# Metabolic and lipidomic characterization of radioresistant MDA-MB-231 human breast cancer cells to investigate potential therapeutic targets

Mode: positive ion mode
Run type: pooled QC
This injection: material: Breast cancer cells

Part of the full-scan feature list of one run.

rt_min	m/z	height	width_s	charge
0.99	760.5	9.8e4	6	-
1.00	785.2	3.9e4	1	-
1.00	1011.4	1.2e5	7	1
1.00	804.0	6.4e4	11	-
1.00	507.6	6.3e4	9	-
1.00	507.7	4.8e4	1	-
1.01	784.7	3.8e4	11	-
1.01	1012.0	6.6e4	1	-
1.01	819.2	5.3e4	1	1
1.01	1010.8	7.1e4	1	-
1.02	759.8	3.9e4	3	-
1.02	1012.8	6.6e4	1	-
1.02	788.5	6.1e4	1	-
1.02	818.9	5.4e4	8	1
1.02	594.6	4.0e4	1	-
1.02	803.6	7.9e4	7	-
1.02	758.4	3.9e4	14	-
1.02	800.6	7.5e4	3	-
1.03	787.1	1.2e5	3	-
1.03	800.3	4.3e4	1	-
1.03	720.4	4.9e4	4	-
1.03	1010.7	7.5e4	2	-
1.03	802.3	7.0e4	11	-
1.03	594.8	4.3e4	11	-
1.03	819.3	4.2e4	1	-
1.03	563.0	4.2e4	1	-
1.04	760.7	7.6e4	1	-
1.04	818.6	4.8e4	4	-
1.05	785.9	5.2e4	4	-
1.05	610.9	3.9e4	8	-
1.05	800.6	6.5e4	7	-
1.05	789.2	4.8e4	9	-
1.05	787.7	1.0e5	10	-
1.06	787.1	1.3e5	5	-
1.06	801.2	7.0e4	19	-
1.06	1013.0	4.8e4	9	1
1.06	1011.3	1.3e5	6	-
1.06	563.3	4.7e4	1	1
1.07	788.8	5.4e4	11	-
1.07	507.6	7.1e4	9	-
1.07	1010.7	5.2e4	1	-
1.08	761.6	5.9e4	9	-
1.08	732.6	4.8e4	5	1
1.08	563.5	4.3e4	1	-
1.08	1012.0	7.6e4	9	-
1.08	801.7	5.7e4	5	-
1.08	732.6	5.2e4	3	-
1.08	720.5	4.3e4	3	1
1.08	787.7	8.7e4	5	1
1.08	786.0	5.9e4	4	-
1.09	1012.6	9.3e4	5	-
1.09	787.3	1.2e5	6	-
1.09	803.2	9.4e4	12	-
1.09	760.5	1.1e5	9	-
1.09	1010.7	6.1e4	1	-
1.10	1011.6	1.2e5	4	-
1.10	760.2	6.3e4	1	-
1.10	786.6	1.2e5	7	-
1.11	819.3	5.4e4	4	-
1.11	786.8	1.2e5	8	-
1.11	720.4	5.1e4	6	-
1.11	800.1	3.9e4	2	-
1.11	507.7	6.0e4	1	-
1.12	760.7	9.3e4	1	-
1.12	1013.0	4.4e4	1	1
1.12	819.0	6.1e4	10	-
1.12	594.9	4.2e4	8	-
1.12	1009.3	3.8e4	9	-
1.13	802.8	8.6e4	6	-
1.13	732.5	5.1e4	4	-
1.13	1013.7	4.1e4	1	1
1.13	789.4	4.5e4	7	-
1.13	800.2	4.9e4	4	-
1.13	786.0	4.6e4	2	-
1.14	761.6	5.2e4	4	-
1.14	788.4	6.6e4	1	1
1.14	804.3	5.8e4	6	-
1.14	610.7	4.1e4	15	-
1.14	506.6	1.5e5	12	-
1.14	608.9	3.8e4	18	-
1.14	758.8	4.0e4	7	-
1.14	1013.3	5.2e4	11	-
1.14	563.2	4.7e4	6	-
1.14	820.0	3.8e4	2	-
1.15	818.5	4.9e4	5	-
1.16	1013.6	5.3e4	3	1
1.16	1010.4	4.8e4	7	-
1.16	578.7	3.8e4	13	-
1.16	1012.7	7.8e4	2	-
1.16	802.4	6.9e4	3	-
1.16	1010.1	4.0e4	1	-
1.16	761.2	4.5e4	3	-
1.16	594.6	3.8e4	2	-
1.17	1011.0	8.8e4	3	-
1.18	819.0	5.9e4	5	-
1.18	761.6	5.3e4	5	-
1.18	786.0	5.2e4	5	-
1.18	789.0	5.7e4	6	-
1.18	758.9	4.2e4	6	-
1.18	760.7	8.4e4	1	-
